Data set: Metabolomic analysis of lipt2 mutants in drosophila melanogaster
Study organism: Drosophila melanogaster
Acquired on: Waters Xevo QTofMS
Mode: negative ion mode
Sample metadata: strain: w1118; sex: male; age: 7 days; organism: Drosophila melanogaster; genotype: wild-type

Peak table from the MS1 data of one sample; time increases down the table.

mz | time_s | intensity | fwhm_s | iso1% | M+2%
121.032 | 671 | 4.1e0 | 6 | - | -
242.960 | 671 | 3.0e0 | 6 | - | -
469.141 | 673 | 7.1e0 | 5 | - | -
220.084 | 673 | 3.0e0 | 4 | - | -
87.045 | 674 | 6.1e0 | 4 | - | -
60.023 | 674 | 4.3e0 | 6 | - | -
116.974 | 675 | 8.1e0 | 4 | - | -
91.003 | 676 | 8.1e0 | 8 | - | -
144.969 | 676 | 4.1e0 | 8 | - | -
384.289 | 677 | 5.1e0 | 4 | - | -
114.052 | 677 | 4.1e0 | 6 | - | -
223.022 | 678 | 1.2e1 | 4 | - | -
241.106 | 681 | 7.4e0 | 8 | - | -
243.060 | 681 | 2.0e0 | 4 | - | -
201.020 | 682 | 5.7e0 | 8 | - | -
128.963 | 683 | 1.1e1 | 7 | - | -
132.947 | 683 | 2.0e0 | 8 | - | -
157.087 | 684 | 1.0e1 | 7 | - | -
102.954 | 684 | 7.1e0 | 6 | - | -
383.288 | 684 | 6.1e0 | 7 | - | -
223.020 | 686 | 9.1e0 | 4 | - | -
130.955 | 686 | 5.1e0 | 7 | - | -
89.021 | 687 | 1.3e1 | 13 | - | -
91.003 | 689 | 5.1e0 | 4 | - | -
116.972 | 689 | 5.1e0 | 4 | - | -
70.948 | 689 | 3.0e0 | 4 | - | -
101.033 | 689 | 2.0e0 | 6 | - | -
73.027 | 690 | 2.0e0 | 6 | - | -
212.977 | 692 | 9.1e0 | 4 | - | -
89.026 | 694 | 1.5e1 | 10 | - | -
201.027 | 694 | 4.1e0 | 8 | - | -
61.018 | 694 | 3.0e0 | 6 | - | -
111.024 | 694 | 2.0e0 | 11 | - | -
142.771 | 698 | 3.0e0 | 6 | - | -
101.026 | 699 | 3.0e0 | 6 | - | -
143.020 | 700 | 8.1e0 | 4 | - | -
209.007 | 700 | 3.0e0 | 8 | - | -
128.002 | 701 | 6.7e0 | 6 | - | -
188.964 | 701 | 5.1e0 | 8 | - | -
96.044 | 701 | 3.0e0 | 9 | - | -
101.026 | 701 | 3.0e0 | 6 | - | -
182.988 | 702 | 6.7e0 | 11 | - | -
157.994 | 704 | 8.1e0 | 6 | - | -
168.989 | 707 | 9.1e0 | 10 | - | -
111.078 | 707 | 3.0e0 | 14 | - | -
116.974 | 708 | 5.1e0 | 6 | - | -
99.042 | 708 | 2.0e0 | 6 | - | -
89.024 | 709 | 9.1e0 | 8 | - | -
212.979 | 709 | 7.1e0 | 9 | - | -
264.138 | 710 | 8.3e0 | 4 | - | -
228.161 | 710 | 8.1e0 | 6 | - | -
111.025 | 710 | 5.1e0 | 10 | - | -
144.974 | 711 | 5.1e0 | 6 | - | -
223.022 | 712 | 1.0e1 | 6 | - | -
291.001 | 714 | 3.0e0 | 6 | - | -
135.047 | 715 | 3.0e0 | 6 | - | -
129.095 | 715 | 3.0e0 | 5 | - | -
168.992 | 717 | 9.1e0 | 8 | - | -
89.027 | 717 | 1.1e1 | 4 | - | -
187.017 | 718 | 3.0e0 | 5 | - | -
182.998 | 719 | 9.1e0 | 6 | - | -
111.083 | 719 | 5.1e0 | 5 | - | -
59.159 | 721 | 2.0e0 | 8 | - | -
102.958 | 722 | 9.1e0 | 4 | - | -
212.974 | 722 | 6.1e0 | 5 | - | -
89.023 | 723 | 1.1e1 | 5 | - | -
73.032 | 723 | 3.0e0 | 5 | - | -
105.018 | 724 | 5.1e0 | 6 | - | -
157.086 | 724 | 8.5e0 | 6 | - | -
228.159 | 724 | 5.8e0 | 8 | - | -
341.109 | 724 | 4.1e0 | 8 | - | -
371.139 | 725 | 5.4e0 | 6 | - | -
225.138 | 725 | 2.0e0 | 4 | - | -
121.033 | 726 | 4.1e0 | 7 | - | -
148.055 | 726 | 2.0e0 | 4 | - | -
212.982 | 727 | 7.1e0 | 6 | - | -
104.953 | 727 | 4.1e0 | 9 | - | -
188.973 | 728 | 5.1e0 | 7 | - | -
158.991 | 729 | 1.2e1 | 6 | - | -
272.192 | 729 | 1.2e1 | 11 | - | -
142.523 | 729 | 2.0e0 | 6 | - | -
130.945 | 730 | 8.1e0 | 14 | - | -
184.103 | 731 | 8.1e0 | 4 | - | -
100.932 | 732 | 5.5e0 | 3 | - | -
105.022 | 733 | 6.1e0 | 5 | - | -
102.956 | 734 | 1.0e1 | 5 | - | -
70.945 | 735 | 5.1e0 | 8 | - | -
118.929 | 735 | 3.0e0 | 4 | - | -
59.893 | 736 | 2.0e0 | 6 | - | -
60.016 | 737 | 1.2e1 | 18 | - | -
154.083 | 737 | 6.7e0 | 6 | - | -
113.993 | 738 | 5.1e0 | 5 | - | -
957.536 | 739 | 9.1e0 | 6 | - | -
105.018 | 739 | 8.1e0 | 5 | - | -
89.023 | 740 | 1.4e1 | 6 | - | -
128.958 | 740 | 1.3e1 | 29 | - | -
100.936 | 740 | 5.5e0 | 6 | - | -
143.440 | 740 | 2.0e0 | 6 | - | -
70.949 | 741 | 3.0e0 | 10 | - | -
157.086 | 742 | 9.5e0 | 5 | - | -
128.008 | 742 | 8.9e0 | 5 | - | -
102.960 | 742 | 8.1e0 | 9 | - | -
121.042 | 743 | 3.0e0 | 6 | - | -
91.004 | 743 | 4.1e0 | 7 | - | -
202.989 | 745 | 1.5e1 | 10 | - | -
87.045 | 745 | 5.1e0 | 7 | - | -
100.933 | 745 | 9.1e0 | 3 | - | -
70.949 | 745 | 3.0e0 | 10 | - | -
153.057 | 746 | 3.0e0 | 4 | - | -
135.048 | 747 | 6.1e0 | 4 | - | -
188.973 | 747 | 4.1e0 | 6 | - | -
128.003 | 748 | 1.1e1 | 5 | - | -
157.998 | 749 | 6.1e0 | 3 | - | -
134.040 | 749 | 2.0e0 | 7 | - | -
61.019 | 750 | 2.0e0 | 9 | - | -
157.084 | 750 | 5.1e0 | 8 | - | -
184.099 | 752 | 4.1e0 | 4 | - | -
144.972 | 752 | 6.1e0 | 8 | - | -
148.070 | 755 | 5.1e0 | 5 | - | -
182.982 | 756 | 1.1e1 | 7 | - | -
114.059 | 757 | 3.0e0 | 6 | - | -
166.053 | 757 | 3.0e0 | 6 | - | -
117.023 | 757 | 2.0e0 | 6 | - | -
125.043 | 758 | 4.1e0 | 5 | - | -
274.162 | 761 | 1.4e1 | 6 | - | -
158.993 | 761 | 1.0e1 | 8 | - | -
170.120 | 761 | 3.0e0 | 3 | - | -
59.816 | 762 | 2.0e0 | 8 | - | -
212.978 | 763 | 5.1e0 | 6 | - | -
105.017 | 764 | 6.1e0 | 5 | - | -
194.982 | 764 | 4.1e0 | 9 | - | -
115.044 | 764 | 3.0e0 | 8 | - | -
168.985 | 765 | 8.1e0 | 6 | - | -
128.004 | 765 | 7.1e0 | 13 | - | -
102.955 | 766 | 6.1e0 | 3 | - | -
70.949 | 766 | 4.1e0 | 8 | - | -
155.070 | 767 | 7.1e0 | 13 | - | -
503.098 | 767 | 5.1e0 | 8 | - | -
91.005 | 768 | 6.5e0 | 8 | - | -
115.044 | 769 | 3.0e0 | 8 | - | -
101.026 | 770 | 8.1e0 | 5 | - | -
116.967 | 770 | 5.1e0 | 9 | - | -
227.132 | 771 | 9.1e0 | 3 | - | -
102.958 | 771 | 7.6e0 | 6 | - | -
87.045 | 771 | 4.1e0 | 6 | - | -
182.989 | 773 | 1.2e1 | 11 | - | -
101.019 | 773 | 7.4e0 | 3 | - | -
142.462 | 773 | 3.0e0 | 2 | - | -
157.987 | 774 | 6.1e0 | 11 | - | -
105.017 | 774 | 6.1e0 | 10 | - | -
61.020 | 774 | 3.0e0 | 7 | - | -
114.058 | 775 | 4.1e0 | 3 | - | -
102.955 | 775 | 7.1e0 | 4 | - | -
60.018 | 778 | 1.1e1 | 18 | - | -
91.003 | 778 | 8.1e0 | 8 | - | -
72.939 | 778 | 3.9e0 | 4 | - | -
96.050 | 778 | 3.0e0 | 6 | - | -
125.049 | 779 | 9.1e0 | 14 | - | -
212.977 | 780 | 5.1e0 | 3 | - | -
87.046 | 780 | 4.4e0 | 11 | - | -
240.165 | 780 | 1.0e1 | 4 | - | -
70.946 | 780 | 3.0e0 | 8 | - | -
242.142 | 781 | 2.0e0 | 7 | - | -
158.991 | 782 | 9.1e0 | 10 | - | -
143.029 | 784 | 4.0e0 | 4 | - | -
60.017 | 786 | 1.4e1 | 6 | - | -
59.830 | 786 | 2.0e0 | 3 | - | -
244.161 | 787 | 1.0e1 | 6 | - | -
89.021 | 787 | 1.2e1 | 11 | - | -
102.958 | 787 | 1.1e1 | 8 | - | -
223.017 | 788 | 8.6e0 | 7 | - | -
269.106 | 788 | 6.1e0 | 4 | - | -
157.084 | 789 | 7.1e0 | 4 | - | -
103.039 | 789 | 5.0e0 | 7 | - | -
125.042 | 790 | 1.1e1 | 8 | - | -
155.074 | 791 | 1.2e1 | 11 | - | -
111.026 | 791 | 3.0e0 | 6 | - | -
141.156 | 791 | 2.0e0 | 5 | - | -
187.132 | 792 | 5.1e0 | 4 | - | -
155.008 | 792 | 3.0e0 | 6 | - | -
99.047 | 793 | 3.0e0 | 12 | - | -
91.001 | 794 | 7.1e0 | 10 | - | -
128.003 | 795 | 1.0e1 | 5 | - | -
89.024 | 796 | 1.3e1 | 26 | - | -
157.990 | 796 | 7.9e0 | 4 | - | -
116.973 | 797 | 7.1e0 | 7 | - | -
158.992 | 797 | 7.1e0 | 7 | - | -
143.022 | 798 | 1.3e1 | 10 | - | -
70.945 | 798 | 4.1e0 | 4 | - | -
267.090 | 799 | 3.0e0 | 6 | - | -
61.024 | 800 | 3.0e0 | 8 | - | -
135.039 | 800 | 2.0e0 | 7 | - | -
274.164 | 801 | 2.0e0 | 8 | - | -
129.004 | 801 | 6.1e0 | 3 | - | -
159.068 | 801 | 2.0e0 | 7 | - | -
142.455 | 803 | 4.1e0 | 6 | - | -
223.018 | 803 | 1.0e1 | 12 | - | -
157.998 | 803 | 5.9e0 | 10 | - | -
96.965 | 805 | 6.1e0 | 9 | - | -
87.043 | 806 | 9.1e0 | 5 | - | -
